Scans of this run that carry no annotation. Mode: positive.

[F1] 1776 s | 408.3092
[(135.994 23)|(149.108 6)|(220.173 35)|(221.155 94)|(222.194 28)|(249.143 44)|(250.159 100)|(266.165 64)|(273.315 16)|(294.176 27)|(295.189 8)|(305.219 8)|(334.385 11)|(362.329 89)|(363.294 6)|(389.396 21)|(390.339 32)|(391.330 21)]

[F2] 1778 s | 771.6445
[(184.156 9)|(208.217 10)|(244.130 23)|(576.676 10)|(587.540 9)|(590.568 14)|(596.035 13)|(660.565 11)|(687.121 15)|(697.679 23)|(712.656 9)|(713.639 9)|(714.419 17)|(726.800 19)|(727.732 16)|(753.620 100)|(754.762 38)|(762.789 18)]

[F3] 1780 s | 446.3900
[(226.154 18)|(228.233 4)|(245.236 4)|(259.252 4)|(307.150 4)|(308.208 5)|(319.238 4)|(320.167 7)|(361.150 4)|(373.360 4)|(386.410 5)|(387.255 4)|(388.401 7)|(400.307 4)|(411.227 6)|(428.260 44)|(429.319 44)|(430.110 100)]

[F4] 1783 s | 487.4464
[(102.055 33)|(251.088 8)|(300.355 7)|(353.273 8)|(361.147 16)|(399.384 7)|(402.151 19)|(403.104 11)|(426.191 9)|(428.231 15)|(429.323 21)|(431.302 10)|(441.389 7)|(445.234 18)|(451.528 10)|(452.294 8)|(469.378 100)|(470.307 37)]

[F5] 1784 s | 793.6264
[(363.374 7)|(536.265 7)|(569.884 6)|(617.618 7)|(621.628 9)|(652.611 6)|(663.723 7)|(695.684 8)|(709.138 10)|(717.687 10)|(733.623 13)|(734.791 9)|(735.651 10)|(751.361 8)|(758.663 8)|(775.800 100)|(776.720 11)|(784.477 6)]

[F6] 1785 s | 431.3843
[(163.140 11)|(173.089 18)|(175.117 6)|(181.142 7)|(191.133 5)|(193.103 7)|(198.139 9)|(209.185 9)|(211.107 5)|(226.229 7)|(227.131 13)|(228.197 51)|(244.158 100)|(272.224 5)|(312.365 4)|(320.910 5)|(343.019 8)|(413.302 25)]

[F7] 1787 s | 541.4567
[(156.075 100)|(201.125 6)|(275.168 4)|(281.957 3)|(415.424 3)|(421.312 3)|(454.353 3)|(456.159 6)|(457.225 5)|(480.582 4)|(481.371 11)|(482.355 5)|(483.286 7)|(497.446 4)|(498.213 5)|(508.218 5)|(523.351 38)|(524.283 29)]

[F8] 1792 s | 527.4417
[(142.043 100)|(244.276 8)|(327.239 8)|(435.407 6)|(442.096 15)|(443.164 12)|(453.419 4)|(466.291 5)|(467.400 18)|(469.323 15)|(471.225 4)|(483.415 10)|(485.308 4)|(491.456 10)|(509.443 82)|(510.390 51)|(511.072 6)|(519.036 9)]

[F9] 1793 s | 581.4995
[(195.059 19)|(196.135 19)|(437.350 8)|(496.330 21)|(497.185 12)|(519.397 10)|(521.243 38)|(522.302 28)|(523.347 22)|(524.654 12)|(525.266 30)|(535.614 13)|(545.547 25)|(546.421 11)|(563.356 100)|(564.415 58)|(565.235 19)|(573.394 11)]

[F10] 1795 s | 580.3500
[(195.078 28)|(267.201 7)|(395.367 8)|(495.279 12)|(496.381 12)|(519.514 8)|(520.506 16)|(521.360 18)|(522.453 17)|(523.341 10)|(525.160 30)|(535.918 9)|(545.530 12)|(561.673 20)|(562.462 100)|(563.401 43)|(564.302 10)|(572.044 9)]

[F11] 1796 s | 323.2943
[(95.085 69)|(97.101 32)|(109.101 100)|(111.117 30)|(113.060 71)|(123.080 25)|(123.117 97)|(127.075 24)|(137.096 26)|(137.132 80)|(151.148 60)|(155.106 43)|(165.163 34)|(179.143 23)|(183.138 27)|(277.288 28)|(305.283 52)|(323.292 71)]

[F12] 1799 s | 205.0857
[(104.110 6)|(105.140 9)|(109.102 6)|(111.086 3)|(119.126 4)|(133.159 3)|(134.147 2)|(135.127 41)|(145.189 19)|(146.982 12)|(149.012 100)|(163.152 45)|(164.022 18)|(177.187 5)|(188.178 14)|(189.182 4)|(203.140 5)]

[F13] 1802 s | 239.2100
[(124.055 13)|(125.066 5)|(126.111 3)|(133.078 3)|(138.052 11)|(139.081 11)|(140.159 5)|(164.115 8)|(166.112 8)|(167.105 9)|(178.146 4)|(179.166 3)|(181.135 3)|(182.140 33)|(196.126 11)|(197.031 2)|(221.163 100)|(222.136 29)]

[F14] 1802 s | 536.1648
[(149.044 49)|(167.055 18)|(221.084 10)|(223.063 10)|(225.042 4)|(239.095 6)|(281.050 56)|(299.061 100)|(326.965 2)|(341.017 7)|(344.976 20)|(355.070 2)|(359.028 15)|(415.036 43)|(417.857 5)|(476.869 4)|(503.108 2)|(507.456 7)]

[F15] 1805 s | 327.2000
[(105.098 9)|(133.120 4)|(137.039 10)|(175.083 5)|(177.157 4)|(207.157 7)|(215.113 100)|(231.139 6)|(249.158 28)|(251.073 12)|(267.228 10)|(271.233 6)|(281.297 3)|(283.304 9)|(285.250 6)|(291.310 4)|(299.170 4)|(309.327 81)]

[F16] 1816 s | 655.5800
[(221.207 10)|(270.328 100)|(271.321 4)|(309.257 6)|(339.110 4)|(340.170 6)|(341.260 6)|(469.445 5)|(535.356 19)|(570.128 9)|(571.229 6)|(595.294 11)|(597.480 10)|(599.332 18)|(600.370 4)|(637.504 37)|(638.360 96)|(655.574 53)]

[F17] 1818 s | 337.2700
[(97.113 7)|(111.085 5)|(165.155 5)|(169.190 6)|(183.204 5)|(193.227 8)|(225.247 6)|(235.248 7)|(249.199 4)|(267.256 6)|(277.182 8)|(279.322 10)|(281.350 5)|(295.310 5)|(301.324 24)|(307.312 40)|(319.303 100)|(320.353 11)]

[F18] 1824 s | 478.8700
[(185.155 6)|(208.196 5)|(339.351 12)|(391.367 7)|(415.227 6)|(418.178 32)|(419.281 24)|(421.293 10)|(422.273 18)|(423.364 13)|(433.435 8)|(435.189 7)|(436.367 7)|(437.433 6)|(443.399 11)|(460.352 56)|(461.392 100)|(462.488 19)]

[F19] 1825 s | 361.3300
[(85.076 5)|(89.029 9)|(97.104 5)|(99.120 4)|(101.041 15)|(111.130 4)|(119.018 35)|(136.992 100)|(225.189 15)|(263.022 3)|(269.241 11)|(287.225 15)|(305.039 26)|(313.268 67)|(319.194 4)|(325.265 11)|(343.279 27)|(344.265 4)]

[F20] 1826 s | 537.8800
[(149.045 15)|(263.901 11)|(281.050 10)|(281.912 7)|(282.050 6)|(283.047 6)|(299.061 20)|(300.062 14)|(301.058 9)|(304.904 21)|(322.914 42)|(360.838 27)|(394.844 10)|(416.038 6)|(419.851 100)|(436.855 7)|(453.857 13)|(478.864 51)]

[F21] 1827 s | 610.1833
[(149.045 19)|(167.055 6)|(221.084 27)|(225.043 3)|(239.094 17)|(281.050 14)|(285.009 37)|(299.061 23)|(306.180 11)|(307.188 15)|(344.975 6)|(355.069 100)|(400.984 11)|(415.035 11)|(418.995 9)|(525.387 5)|(526.361 10)|(592.408 5)]

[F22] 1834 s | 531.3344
[(361.409 5)|(363.199 4)|(385.067 6)|(391.273 6)|(415.327 5)|(418.397 5)|(443.356 5)|(446.198 10)|(457.346 6)|(471.299 17)|(473.549 11)|(475.303 100)|(487.245 6)|(495.379 7)|(503.656 5)|(512.788 19)|(513.471 57)|(514.432 14)]

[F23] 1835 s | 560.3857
[(315.214 9)|(397.414 22)|(441.356 9)|(473.277 36)|(474.982 13)|(497.268 23)|(499.589 9)|(500.407 32)|(501.522 10)|(502.424 17)|(514.468 9)|(515.327 10)|(516.376 13)|(517.320 9)|(525.313 16)|(541.652 28)|(542.497 100)|(543.408 69)]

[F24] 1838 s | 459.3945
[(291.228 10)|(328.360 29)|(332.379 8)|(333.199 20)|(339.323 13)|(361.304 9)|(399.254 14)|(401.078 11)|(403.259 66)|(404.202 9)|(413.480 8)|(414.768 7)|(415.449 8)|(423.398 11)|(424.314 7)|(431.465 8)|(441.396 100)|(442.347 39)]

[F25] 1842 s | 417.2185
[(123.142 1)|(132.084 3)|(286.356 2)|(297.301 2)|(305.143 5)|(319.152 8)|(357.193 2)|(358.117 1)|(359.347 3)|(361.186 100)|(362.089 5)|(363.262 12)|(375.259 8)|(381.376 3)|(398.369 3)|(399.354 21)|(400.279 2)]

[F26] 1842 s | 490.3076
[(100.112 72)|(105.862 43)|(106.886 45)|(109.100 66)|(133.085 62)|(139.078 37)|(150.091 44)|(164.921 74)|(311.187 44)|(316.746 40)|(328.837 50)|(371.159 100)|(399.246 48)|(436.025 47)|(484.590 53)]

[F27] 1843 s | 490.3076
[(371.226 8)|(372.453 10)|(373.441 8)|(405.197 10)|(406.198 7)|(416.478 11)|(417.400 14)|(429.887 12)|(431.413 9)|(434.360 8)|(445.465 9)|(454.186 8)|(455.368 36)|(458.427 7)|(462.394 6)|(472.320 97)|(473.338 100)|(474.329 6)]

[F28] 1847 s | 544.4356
[(270.314 13)|(413.383 10)|(437.385 10)|(458.658 15)|(459.313 26)|(460.168 13)|(481.547 12)|(484.500 22)|(485.428 26)|(486.490 22)|(487.395 20)|(488.378 9)|(501.186 10)|(508.423 13)|(509.404 35)|(526.407 94)|(527.352 100)|(535.183 10)]

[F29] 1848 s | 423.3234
[(193.219 3)|(255.220 2)|(263.241 2)|(335.219 3)|(339.101 3)|(347.284 3)|(349.383 5)|(363.298 12)|(364.809 2)|(366.746 3)|(367.432 4)|(377.461 7)|(387.230 10)|(393.176 2)|(405.361 100)|(406.242 8)|(406.918 2)|(414.746 5)]

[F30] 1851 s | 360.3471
[(83.096 5)|(85.075 19)|(95.114 4)|(97.129 9)|(115.030 100)|(133.126 4)|(139.146 4)|(141.144 5)|(151.047 7)|(191.188 6)|(300.232 8)|(301.158 4)|(305.140 17)|(307.178 7)|(325.379 5)|(342.304 22)|(343.284 18)|(344.161 4)]

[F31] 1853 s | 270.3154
[(99.118 28)|(113.084 20)|(116.082 7)|(158.168 13)|(169.899 18)|(185.038 7)|(199.247 6)|(207.094 14)|(210.242 17)|(211.198 8)|(212.177 11)|(228.175 78)|(234.242 17)|(235.215 10)|(252.157 100)|(253.225 50)|(254.144 6)|(262.118 8)]

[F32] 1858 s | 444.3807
[(95.085 7)|(128.953 9)|(178.990 8)|(182.834 7)|(259.133 22)|(311.294 16)|(315.195 54)|(347.817 7)|(356.347 12)|(371.257 17)|(378.819 8)|(381.264 30)|(388.204 9)|(401.798 6)|(426.338 16)|(427.338 100)]

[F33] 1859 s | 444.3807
[(223.133 5)|(311.257 8)|(325.185 4)|(359.179 9)|(371.338 32)|(381.323 11)|(382.281 5)|(384.316 15)|(385.295 13)|(386.317 15)|(387.261 7)|(388.282 11)|(400.867 7)|(409.323 6)|(426.404 72)|(427.292 100)|(428.350 9)|(429.144 14)]

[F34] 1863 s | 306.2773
[(108.906 8)|(110.035 14)|(137.100 8)|(149.079 12)|(150.157 7)|(152.080 10)|(166.100 22)|(179.107 17)|(206.233 12)|(207.066 10)|(221.277 8)|(236.205 8)|(245.305 9)|(250.190 19)|(255.107 9)|(264.210 22)|(288.222 100)|(289.259 39)]

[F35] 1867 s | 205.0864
[(99.118 4)|(104.137 6)|(114.135 2)|(130.129 18)|(147.164 5)|(148.965 47)|(164.103 15)|(187.201 80)|(188.235 100)|(191.187 5)]

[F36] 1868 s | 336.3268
[(83.053 11)|(97.132 17)|(111.083 15)|(125.131 10)|(152.094 10)|(166.133 15)|(178.178 11)|(180.099 17)|(192.147 20)|(194.149 17)|(206.163 20)|(208.159 11)|(220.221 19)|(222.228 15)|(234.234 18)|(248.198 17)|(318.256 100)|(319.183 13)]

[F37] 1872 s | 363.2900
[(123.146 7)|(148.994 21)|(151.161 9)|(223.240 6)|(239.222 6)|(247.097 83)|(251.222 13)|(265.254 16)|(279.272 7)|(293.275 6)|(303.152 7)|(305.295 16)|(307.251 35)|(317.358 7)|(321.318 8)|(327.316 11)|(345.274 100)|(346.316 10)]

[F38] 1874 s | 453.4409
[(191.051 12)|(233.124 32)|(318.243 12)|(327.154 6)|(368.366 6)|(379.326 8)|(392.093 5)|(393.261 19)|(395.349 14)|(397.369 12)|(406.400 57)|(409.239 8)|(417.440 14)|(421.284 8)|(423.423 7)|(435.326 100)|(436.340 50)|(444.704 7)]

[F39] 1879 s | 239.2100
[(124.104 19)|(125.096 6)|(133.083 4)|(138.104 13)|(139.115 11)|(140.058 5)|(156.201 2)|(164.127 10)|(166.178 10)|(167.169 13)|(178.232 4)|(179.171 5)|(182.161 37)|(196.169 15)|(197.102 4)|(203.214 3)|(221.156 100)|(222.209 39)]

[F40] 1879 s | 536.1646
[(149.045 47)|(167.055 17)|(221.084 9)|(223.063 10)|(225.042 3)|(239.094 6)|(281.051 58)|(299.061 100)|(320.918 2)|(326.964 2)|(341.017 7)|(344.976 20)|(355.069 2)|(359.028 16)|(415.036 45)|(417.856 7)|(476.869 9)|(503.106 3)]

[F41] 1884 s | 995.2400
[(363.385 9)|(469.357 8)|(584.600 10)|(827.193 8)|(832.495 13)|(833.738 11)|(855.565 10)|(867.414 9)|(910.522 54)|(932.402 10)|(936.996 9)|(941.642 9)|(951.805 19)|(952.555 10)|(959.514 15)|(977.150 35)|(977.918 100)|(978.768 28)]

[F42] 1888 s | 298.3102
[(85.076 4)|(113.084 4)|(140.124 8)|(142.115 4)|(150.105 10)|(197.172 4)|(200.195 7)|(238.174 14)|(239.174 7)|(240.299 8)|(252.128 6)|(254.196 9)|(256.266 4)|(263.314 4)|(270.331 11)|(280.220 100)|(281.261 52)|(282.024 5)]

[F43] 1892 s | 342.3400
[(255.308 8)|(268.313 11)|(269.312 9)|(282.165 15)|(283.094 7)|(285.125 5)|(286.335 5)|(298.305 8)|(300.256 18)|(301.263 6)|(302.033 5)|(306.353 5)|(307.298 8)|(310.383 13)|(312.370 5)|(314.299 9)|(324.356 100)|(325.354 24)]

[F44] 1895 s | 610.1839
[(149.045 14)|(167.055 5)|(221.084 25)|(225.042 2)|(239.094 14)|(281.051 12)|(285.009 29)|(299.061 23)|(311.294 13)|(344.976 5)|(355.069 100)|(359.028 1)|(373.079 1)|(400.984 9)|(415.036 9)|(418.995 8)|(489.053 2)|(525.390 2)]

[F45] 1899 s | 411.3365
[(216.955 6)|(225.141 9)|(253.246 6)|(267.223 8)|(287.114 11)|(309.208 5)|(327.150 6)|(351.174 21)|(353.163 10)|(354.313 8)|(355.282 100)|(356.345 21)|(369.417 7)|(375.354 8)|(383.454 5)|(392.424 9)|(393.324 91)|(394.366 23)]

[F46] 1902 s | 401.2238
[(117.076 2)|(193.116 3)|(221.205 1)|(233.262 1)|(289.153 2)|(345.173 100)|(346.103 4)|(355.352 1)|(365.292 2)|(382.365 3)|(383.328 25)|(384.326 2)]

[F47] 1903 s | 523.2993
[(115.012 1)|(117.051 15)|(193.063 10)|(221.065 11)|(233.096 1)|(247.120 1)|(297.168 3)|(309.169 9)|(311.177 2)|(323.219 2)|(325.181 45)|(401.211 100)|(401.823 4)|(445.275 3)|(463.368 1)|(505.222 7)]

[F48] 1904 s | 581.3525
[(97.101 38)|(157.151 28)|(164.919 33)|(167.980 41)|(190.829 25)|(238.873 30)|(244.888 26)|(353.272 28)|(375.320 29)|(393.424 27)|(520.287 100)|(525.185 43)]

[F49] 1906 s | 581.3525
[(419.846 11)|(479.314 8)|(491.471 27)|(496.292 20)|(506.892 9)|(518.390 9)|(519.328 24)|(520.369 22)|(521.536 40)|(523.477 28)|(525.242 16)|(539.401 12)|(545.057 20)|(562.600 21)|(563.496 100)|(564.368 38)|(564.978 12)|(572.956 9)]

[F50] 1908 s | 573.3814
[(287.336 12)|(461.523 10)|(475.458 9)|(488.193 8)|(489.003 9)|(513.244 45)|(514.217 13)|(515.362 31)|(516.394 9)|(529.477 8)|(531.321 14)|(532.001 10)|(537.360 12)|(538.527 12)|(539.323 10)|(555.450 100)|(556.434 46)|(565.093 11)]

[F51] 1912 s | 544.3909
[(140.070 6)|(293.186 7)|(355.328 4)|(383.384 4)|(405.365 46)|(406.423 3)|(424.309 4)|(431.511 8)|(432.409 100)|(433.257 4)|(457.315 22)|(459.209 6)|(484.276 4)|(485.502 3)|(486.530 3)|(509.465 7)|(526.284 22)|(527.384 18)]

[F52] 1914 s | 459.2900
[(339.323 4)|(340.328 2)|(346.166 2)|(347.167 2)|(401.221 2)|(402.226 31)|(403.230 100)|(441.252 1)]

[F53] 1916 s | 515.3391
[(94.099 3)|(106.889 3)|(109.107 2)|(110.846 2)|(196.153 2)|(271.116 3)|(311.109 2)|(347.139 5)|(385.193 4)|(403.202 23)|(420.281 2)|(441.255 35)|(459.265 100)|(464.052 3)|(500.299 3)]

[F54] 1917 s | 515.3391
[(375.325 2)|(389.386 1)|(395.364 1)|(399.195 2)|(428.481 1)|(430.332 3)|(439.364 2)|(441.273 20)|(455.313 5)|(457.397 3)|(458.329 2)|(459.286 100)|(460.171 2)|(471.227 2)|(479.392 2)|(496.525 4)|(497.458 28)|(498.394 12)]

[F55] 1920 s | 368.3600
[(95.085 4)|(97.101 3)|(109.101 4)|(111.116 1)|(123.116 3)|(132.138 1)|(137.132 1)|(239.236 2)|(282.314 3)|(295.299 5)|(308.330 1)|(322.346 2)|(323.330 7)|(326.341 2)|(340.357 100)|(350.341 4)]

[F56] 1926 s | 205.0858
[(72.043 10)|(104.130 6)|(109.106 6)|(111.139 6)|(117.157 11)|(134.135 32)|(135.043 22)|(143.173 5)|(145.055 12)|(146.919 6)|(148.093 6)|(149.086 62)|(159.057 7)|(163.066 32)|(164.042 7)|(177.210 4)|(187.211 43)|(188.229 100)]

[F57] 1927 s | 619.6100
[(184.020 100)|(307.150 1)|(310.330 45)|(493.687 2)|(503.437 1)|(505.445 1)|(513.726 2)|(534.380 3)|(535.247 2)|(545.431 2)|(559.406 7)|(560.148 2)|(561.474 5)|(562.802 2)|(575.375 1)|(584.500 1)|(601.502 27)|(602.516 5)]

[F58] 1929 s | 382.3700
[(111.041 1)|(123.099 1)|(214.179 4)|(266.301 2)|(308.323 1)|(323.288 9)|(324.199 1)|(326.382 2)|(340.335 8)|(341.215 2)|(346.426 2)|(354.346 100)|(355.853 2)|(364.293 22)|(365.323 10)]

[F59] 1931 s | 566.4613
[(311.294 20)|(423.406 1)|(481.214 2)|(490.444 2)|(492.475 1)|(503.536 1)|(506.459 2)|(507.352 2)|(508.571 3)|(510.293 1)|(523.487 2)|(530.489 2)|(531.505 3)|(548.421 14)|(549.472 100)|(550.107 7)]

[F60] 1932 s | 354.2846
[(103.046 100)|(116.070 2)|(118.158 2)|(175.064 69)|(175.813 2)|(267.089 2)|(268.307 2)|(282.335 2)|(295.261 11)|(296.301 3)|(298.259 2)|(301.272 4)|(309.385 5)|(312.287 2)|(319.338 13)|(326.400 2)|(336.320 82)|(337.252 47)]

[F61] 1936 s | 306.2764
[(86.113 7)|(137.997 10)|(164.054 7)|(170.210 10)|(180.189 14)|(183.145 10)|(185.073 5)|(190.229 9)|(191.125 6)|(207.181 7)|(236.231 8)|(246.209 22)|(248.138 55)|(270.308 9)|(271.070 8)|(277.160 11)|(288.246 100)|(289.193 30)]

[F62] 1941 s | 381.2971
[(109.083 5)|(123.162 22)|(125.112 8)|(137.146 7)|(179.192 6)|(207.199 5)|(293.169 5)|(307.309 5)|(321.349 13)|(323.403 8)|(325.270 7)|(335.347 11)|(338.355 7)|(339.272 5)|(345.315 17)|(362.345 13)|(363.307 100)|(364.352 9)]

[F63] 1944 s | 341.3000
[(81.061 17)|(83.054 11)|(85.073 6)|(95.060 28)|(97.082 24)|(109.089 25)|(111.089 18)|(123.067 20)|(137.097 12)|(170.100 7)|(228.240 10)|(249.230 13)|(267.249 50)|(281.225 10)|(285.254 100)|(296.322 10)|(313.331 18)|(323.303 42)]

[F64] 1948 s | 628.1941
[(223.071 14)|(355.105 14)|(371.217 25)|(415.306 18)|(439.519 16)|(526.279 14)|(543.245 16)|(553.975 12)|(565.500 15)|(568.335 65)|(569.311 18)|(570.335 12)|(584.322 32)|(586.079 14)|(609.649 22)|(610.437 83)|(611.474 100)|(619.282 17)]

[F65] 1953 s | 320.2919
[(87.070 6)|(111.084 7)|(122.066 8)|(123.123 15)|(137.140 10)|(157.005 8)|(224.128 13)|(236.232 7)|(249.108 7)|(260.285 16)|(261.000 8)|(263.176 16)|(266.161 8)|(272.271 6)|(285.205 11)|(302.224 100)|(303.212 61)|(311.791 11)]

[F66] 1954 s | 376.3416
[(89.126 7)|(150.958 28)|(152.039 11)|(182.230 5)|(237.144 4)|(238.206 5)|(292.336 5)|(312.942 3)|(314.191 10)|(315.257 3)|(317.121 4)|(320.256 4)|(331.261 5)|(334.232 4)|(341.302 11)|(346.259 4)|(358.283 62)|(359.344 100)]

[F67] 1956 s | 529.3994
[(205.177 6)|(399.379 5)|(403.409 6)|(441.268 7)|(445.226 5)|(466.570 6)|(469.360 8)|(470.480 6)|(471.500 19)|(473.418 30)|(483.443 8)|(485.456 6)|(487.306 11)|(493.347 10)|(494.506 16)|(511.327 100)|(512.287 34)|(520.347 9)]

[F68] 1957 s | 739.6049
[(329.278 2)|(455.247 23)|(456.136 4)|(549.348 3)|(638.539 2)|(641.656 5)|(645.624 3)|(665.560 4)|(679.518 6)|(680.538 6)|(681.530 9)|(693.771 3)|(697.241 3)|(703.544 100)|(704.461 5)|(716.382 3)|(721.498 25)|(722.528 8)]

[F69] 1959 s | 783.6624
[(146.982 32)|(184.073 100)|(185.076 10)|(254.250 3)|(416.322 3)|(533.948 3)|(578.519 14)|(600.502 18)|(693.200 3)|(724.497 6)]

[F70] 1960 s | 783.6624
[(184.194 12)|(499.287 18)|(547.432 5)|(600.554 15)|(642.809 6)|(659.708 6)|(682.435 6)|(723.637 28)|(724.553 100)|(725.519 35)|(741.043 13)|(745.764 7)|(747.590 23)|(748.449 6)|(751.761 7)|(753.537 9)|(765.523 78)|(766.690 20)]

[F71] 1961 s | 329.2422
[(135.143 6)|(189.100 14)|(203.250 8)|(207.155 7)|(209.190 19)|(233.269 8)|(251.102 11)|(253.084 13)|(255.249 8)|(257.178 5)|(269.258 12)|(273.298 8)|(283.283 6)|(287.158 7)|(294.305 5)|(298.373 41)|(311.240 100)|(312.303 17)]

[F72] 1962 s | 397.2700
[(109.057 14)|(123.047 14)|(141.106 13)|(151.145 15)|(271.158 15)|(323.302 38)|(337.333 22)|(338.281 31)|(341.280 14)|(351.372 12)|(353.268 10)|(360.381 10)|(361.442 17)|(368.335 17)|(369.353 16)|(378.374 40)|(379.288 100)|(380.312 17)]

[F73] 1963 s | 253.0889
[(113.085 4)|(138.127 66)|(139.174 14)|(140.187 20)|(141.125 8)|(153.111 37)|(154.143 10)|(155.140 8)|(156.205 3)|(178.167 14)|(180.215 100)|(181.185 38)|(193.072 8)|(195.112 40)|(196.192 68)|(211.049 14)|(235.239 98)|(236.217 40)]

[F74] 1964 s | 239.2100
[(124.082 15)|(125.041 3)|(133.101 4)|(138.097 10)|(139.132 8)|(140.108 4)|(164.186 7)|(166.129 9)|(167.116 11)|(179.164 3)|(181.115 3)|(182.107 32)|(193.114 3)|(196.153 12)|(197.113 3)|(203.102 3)|(221.177 100)|(222.131 32)]

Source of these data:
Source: Homo sapiens
Acquired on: LTQ Orbitrap Velos
Sample: treatment: icMERS-CoV infection; time: 0 h; extract: MPLEx chloroform/methanol, organic phase; method: lipidomics, positive mode, LTQ Orbitrap Velos, HSS T3 column; material: primary human airway epithelial cells
Title: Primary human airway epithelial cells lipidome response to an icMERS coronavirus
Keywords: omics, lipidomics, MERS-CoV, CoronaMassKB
